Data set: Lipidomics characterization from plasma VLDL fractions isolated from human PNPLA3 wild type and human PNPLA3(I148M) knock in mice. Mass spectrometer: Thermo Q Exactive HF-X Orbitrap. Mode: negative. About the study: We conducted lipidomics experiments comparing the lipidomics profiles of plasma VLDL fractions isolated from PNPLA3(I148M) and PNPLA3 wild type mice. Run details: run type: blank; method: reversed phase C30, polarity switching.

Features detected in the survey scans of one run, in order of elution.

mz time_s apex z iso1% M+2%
250.9807 1624 4.3e4 - - -
207.9758 1624 3.5e4 - - -
334.8978 1625 4.5e4 - - -
346.9970 1625 4.4e4 - - -
514.8936 1625 3.8e4 - - -
508.8762 1625 3.6e4 - - -
249.0016 1627 1.2e5 - - -
256.8811 1628 3.8e4 - - -
356.8885 1628 3.7e4 - - -
284.9429 1628 2.6e4 - - -
349.8738 1629 3.6e4 - - -
249.2140 1629 3.5e4 - - -
262.9894 1629 3.5e4 - - -
253.1447 1629 3.1e4 - - -
248.8290 1631 4.3e4 - - -
347.8756 1631 3.9e4 - - -
312.9199 1631 3.3e4 - - -
376.0679 1631 2.9e4 - - -
324.8688 1632 3.4e4 - - -
371.8767 1632 3.0e4 - - -
294.9535 1633 3.8e4 - - -
249.1159 1633 3.7e4 - - -
224.8966 1635 7.9e4 - - -
245.9890 1635 3.7e4 - - -
343.9949 1635 3.1e4 - - -
272.0506 1636 3.3e4 - - -
203.0599 1636 3.2e4 - - -
239.9028 1636 2.8e4 - - -
248.8301 1637 4.8e4 - - -
246.8526 1637 3.2e4 - - -
248.8965 1638 1.6e5 - - -
384.9357 1638 5.1e4 - - -
372.9016 1638 3.4e4 - - -
229.9976 1638 2.9e4 - - -
514.8935 1639 5.2e4 - - -
335.8915 1639 3.7e4 - - -
440.8891 1640 4.8e4 - - -
325.9557 1640 3.3e4 - - -
297.1531 1641 3.4e4 - - -
210.9687 1641 2.6e4 - - -
